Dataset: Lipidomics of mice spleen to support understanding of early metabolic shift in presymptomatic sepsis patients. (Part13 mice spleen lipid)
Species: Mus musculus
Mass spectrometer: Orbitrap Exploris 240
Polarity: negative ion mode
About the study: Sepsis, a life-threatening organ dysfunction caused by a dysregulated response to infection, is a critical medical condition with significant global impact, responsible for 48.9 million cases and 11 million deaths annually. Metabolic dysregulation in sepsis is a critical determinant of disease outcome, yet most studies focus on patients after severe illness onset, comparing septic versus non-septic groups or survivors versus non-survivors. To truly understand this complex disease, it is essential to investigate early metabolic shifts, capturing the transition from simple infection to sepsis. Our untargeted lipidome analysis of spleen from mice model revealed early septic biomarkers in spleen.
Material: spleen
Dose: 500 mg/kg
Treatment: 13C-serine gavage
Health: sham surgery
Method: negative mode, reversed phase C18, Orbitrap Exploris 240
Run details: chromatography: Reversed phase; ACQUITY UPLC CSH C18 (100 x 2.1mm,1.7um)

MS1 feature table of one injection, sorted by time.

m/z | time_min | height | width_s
1160.053 | 13.42 | 1.0e6 | 5
1152.022 | 13.42 | 4.9e5 | 5
1238.167 | 13.42 | 4.3e5 | 9
1117.056 | 13.42 | 3.2e5 | 6
860.599 | 13.42 | 2.2e5 | 6
1116.058 | 13.42 | 2.2e5 | 6
863.549 | 13.42 | 2.2e5 | 3
1262.132 | 13.42 | 1.8e5 | 6
1019.221 | 13.43 | 9.1e5 | 3
808.586 | 13.43 | 4.0e5 | 4
943.204 | 13.43 | 3.1e5 | 3
1216.154 | 13.43 | 2.7e5 | 7
219.846 | 13.43 | 2.2e5 | 14
942.204 | 13.43 | 1.9e5 | 3
1020.222 | 13.44 | 9.9e5 | 3
743.139 | 13.44 | 5.8e5 | 4
744.139 | 13.44 | 4.8e5 | 4
995.260 | 13.45 | 1.2e6 | 4
818.627 | 13.45 | 6.7e5 | 7
1178.776 | 13.45 | 5.5e5 | 3
910.653 | 13.45 | 5.2e5 | 5
210.950 | 13.45 | 2.4e5 | 14
242.943 | 13.46 | 5.9e5 | 83
692.339 | 13.48 | 7.5e5 | 4
819.631 | 13.49 | 3.4e5 | 8
1125.176 | 13.49 | 3.3e5 | 6
1185.180 | 13.49 | 3.2e5 | 3
624.557 | 13.49 | 2.1e5 | 3
806.103 | 13.50 | 1.2e6 | 3
1151.188 | 13.50 | 1.1e6 | 16
1037.194 | 13.50 | 9.3e5 | 4
1024.175 | 13.50 | 8.3e5 | 5
1206.097 | 13.50 | 6.2e5 | 4
1204.099 | 13.50 | 5.2e5 | 3
1216.133 | 13.50 | 5.1e5 | 5
1056.091 | 13.50 | 4.0e5 | 3
1055.092 | 13.50 | 3.0e5 | 5
1116.141 | 13.50 | 2.7e5 | 7
702.543 | 13.50 | 2.2e5 | 3
1042.192 | 13.50 | 2.1e5 | 7
1101.177 | 13.51 | 6.4e5 | 5
894.658 | 13.51 | 5.3e5 | 5
1265.228 | 13.51 | 4.2e5 | 6
1183.199 | 13.51 | 3.4e5 | 3
898.153 | 13.51 | 2.5e5 | 3
1312.069 | 13.51 | 2.2e5 | 5
1152.069 | 13.51 | 2.0e5 | 3
806.598 | 13.51 | 1.8e5 | 5
848.578 | 13.52 | 4.2e5 | 3
1133.136 | 13.52 | 2.3e5 | 19
844.643 | 13.52 | 2.0e5 | 5
1042.121 | 13.53 | 1.2e6 | 3
1267.227 | 13.53 | 6.9e5 | 5
1031.094 | 13.53 | 5.6e5 | 3
868.643 | 13.53 | 5.1e5 | 5
446.906 | 13.53 | 2.0e5 | 8
797.550 | 13.53 | 2.0e5 | 3
343.995 | 13.53 | 1.6e5 | 19
745.137 | 13.54 | 1.4e6 | 4
833.189 | 13.54 | 1.0e6 | 3
1032.092 | 13.54 | 9.8e5 | 3
964.210 | 13.54 | 4.2e5 | 3
1050.150 | 13.54 | 3.5e5 | 3
639.128 | 13.54 | 2.8e5 | 3
1381.219 | 13.54 | 2.6e5 | 7
461.116 | 13.54 | 2.4e5 | 3
1053.153 | 13.54 | 2.3e5 | 3
1279.100 | 13.55 | 5.0e5 | 3
840.656 | 13.55 | 4.3e5 | 3
1277.100 | 13.55 | 2.7e5 | 3
1120.141 | 13.56 | 1.1e6 | 3
1130.173 | 13.56 | 8.0e5 | 3
1118.144 | 13.56 | 6.7e5 | 2
949.163 | 13.57 | 7.8e5 | 3
1128.175 | 13.57 | 6.5e5 | 3
1084.186 | 13.57 | 6.4e5 | 3
1156.185 | 13.57 | 5.7e5 | 18
491.359 | 13.57 | 2.6e5 | 3
804.591 | 13.58 | 1.3e6 | 5
921.150 | 13.58 | 8.2e5 | 3
872.682 | 13.58 | 5.3e5 | 3
1326.195 | 13.58 | 3.4e5 | 7
1275.208 | 13.60 | 1.3e6 | 7
1071.166 | 13.60 | 1.2e6 | 6
847.646 | 13.60 | 1.0e6 | 6
1222.183 | 13.60 | 8.0e5 | 4
846.562 | 13.60 | 4.1e5 | 5
935.202 | 13.60 | 3.6e5 | 3
983.619 | 13.60 | 2.9e5 | 5
822.600 | 13.61 | 1.2e6 | 4
993.649 | 13.61 | 1.1e6 | 6
1016.725 | 13.61 | 1.0e6 | 4
987.632 | 13.61 | 9.3e5 | 5
874.665 | 13.61 | 7.8e5 | 5
567.088 | 13.61 | 6.4e5 | 6
936.112 | 13.61 | 6.2e5 | 6
915.632 | 13.61 | 5.0e5 | 6
1012.136 | 13.61 | 4.9e5 | 8
227.495 | 13.61 | 4.6e5 | 6
1287.279 | 13.61 | 4.0e5 | 4
1192.100 | 13.61 | 3.8e5 | 5
1199.286 | 13.62 | 1.3e6 | 3
299.044 | 13.62 | 7.3e5 | 3
935.110 | 13.62 | 6.0e5 | 8
1221.183 | 13.62 | 5.4e5 | 6
293.578 | 13.62 | 4.9e5 | 3
1055.619 | 13.62 | 4.5e5 | 5
997.076 | 13.62 | 4.4e5 | 3
293.827 | 13.62 | 4.1e5 | 3
1251.195 | 13.62 | 4.0e5 | 5
917.631 | 13.62 | 3.2e5 | 5
203.074 | 13.63 | 8.2e5 | 6
1102.185 | 13.63 | 7.7e5 | 8
1159.164 | 13.63 | 6.3e5 | 8
1131.134 | 13.63 | 5.8e5 | 3
1325.194 | 13.63 | 5.2e5 | 8
1061.637 | 13.63 | 4.0e5 | 6
995.079 | 13.63 | 3.7e5 | 3
1328.197 | 13.63 | 3.3e5 | 18
862.184 | 13.64 | 1.3e6 | 3
639.127 | 13.64 | 6.6e5 | 4
201.071 | 13.64 | 4.2e5 | 12
521.083 | 13.64 | 4.2e5 | 5
833.189 | 13.64 | 4.0e5 | 3
834.621 | 13.64 | 3.7e5 | 5
899.646 | 13.65 | 1.3e6 | 4
1272.208 | 13.65 | 1.3e6 | 7
861.183 | 13.65 | 1.3e6 | 4
860.637 | 13.65 | 9.9e5 | 5
937.110 | 13.65 | 6.2e5 | 7
789.143 | 13.65 | 5.5e5 | 3
889.197 | 13.65 | 3.6e5 | 3
967.633 | 13.66 | 4.1e5 | 4
461.116 | 13.66 | 2.8e5 | 3
961.618 | 13.66 | 2.5e5 | 2
1151.188 | 13.67 | 1.3e6 | 5
1009.131 | 13.67 | 5.9e5 | 10
730.575 | 13.67 | 5.1e5 | 4
1270.228 | 13.67 | 3.6e5 | 7
1183.200 | 13.67 | 2.6e5 | 5
1185.196 | 13.67 | 2.5e5 | 5
491.359 | 13.67 | 2.2e5 | 15
1161.224 | 13.68 | 1.5e6 | 8
1254.147 | 13.68 | 1.0e6 | 6
1159.238 | 13.68 | 9.1e5 | 3
1214.154 | 13.68 | 3.4e5 | 5
1415.157 | 13.68 | 1.7e5 | 5
928.624 | 13.68 | 1.6e5 | 3
1253.149 | 13.69 | 7.5e5 | 6
1252.145 | 13.69 | 5.4e5 | 6
1283.097 | 13.69 | 3.4e5 | 6
1239.164 | 13.69 | 2.7e5 | 5
1211.153 | 13.69 | 2.2e5 | 8
1130.264 | 13.69 | 2.1e5 | 3
1277.099 | 13.70 | 1.2e6 | 7
1292.172 | 13.70 | 4.9e5 | 7
886.654 | 13.70 | 3.8e5 | 6
1370.151 | 13.70 | 3.4e5 | 7
1258.144 | 13.70 | 3.0e5 | 7
848.578 | 13.70 | 1.9e5 | 3
883.690 | 13.70 | 1.9e5 | 5
780.591 | 13.71 | 1.2e6 | 5
206.973 | 13.71 | 9.5e5 | 17
754.575 | 13.71 | 4.4e5 | 12
256.955 | 13.71 | 1.7e5 | 14
210.950 | 13.72 | 1.7e5 | 6
1207.057 | 13.74 | 5.5e5 | 3
1205.059 | 13.74 | 4.6e5 | 3
1084.148 | 13.74 | 4.6e5 | 3
936.669 | 13.74 | 4.3e5 | 4
769.623 | 13.74 | 3.5e5 | 5
1253.068 | 13.74 | 2.7e5 | 3
221.025 | 13.74 | 2.4e5 | 16
1252.066 | 13.74 | 1.9e5 | 3
1066.223 | 13.75 | 7.9e5 | 3
1065.223 | 13.75 | 7.3e5 | 3
1076.117 | 13.75 | 7.1e5 | 3
1074.112 | 13.75 | 4.5e5 | 3
1297.108 | 13.75 | 3.8e5 | 5
1295.107 | 13.75 | 2.5e5 | 5
1066.088 | 13.75 | 2.5e5 | 3
1441.070 | 13.75 | 2.4e5 | 3
1086.218 | 13.76 | 2.3e5 | 4
910.653 | 13.76 | 2.3e5 | 4
1337.066 | 13.76 | 1.7e5 | 4
1042.120 | 13.77 | 1.0e6 | 5
1040.122 | 13.77 | 9.0e5 | 5
1180.203 | 13.77 | 7.2e5 | 3
1050.150 | 13.77 | 6.4e5 | 5
661.109 | 13.77 | 5.1e5 | 3
1032.091 | 13.77 | 5.0e5 | 4
964.210 | 13.77 | 3.9e5 | 5
1339.066 | 13.77 | 3.0e5 | 7
1250.112 | 13.77 | 2.5e5 | 6
297.153 | 13.77 | 2.4e5 | 16
715.574 | 13.77 | 2.3e5 | 3
833.188 | 13.77 | 2.2e5 | 3
1242.076 | 13.77 | 1.7e5 | 7
231.932 | 13.77 | 1.6e5 | 14
1155.188 | 13.78 | 1.0e6 | 5
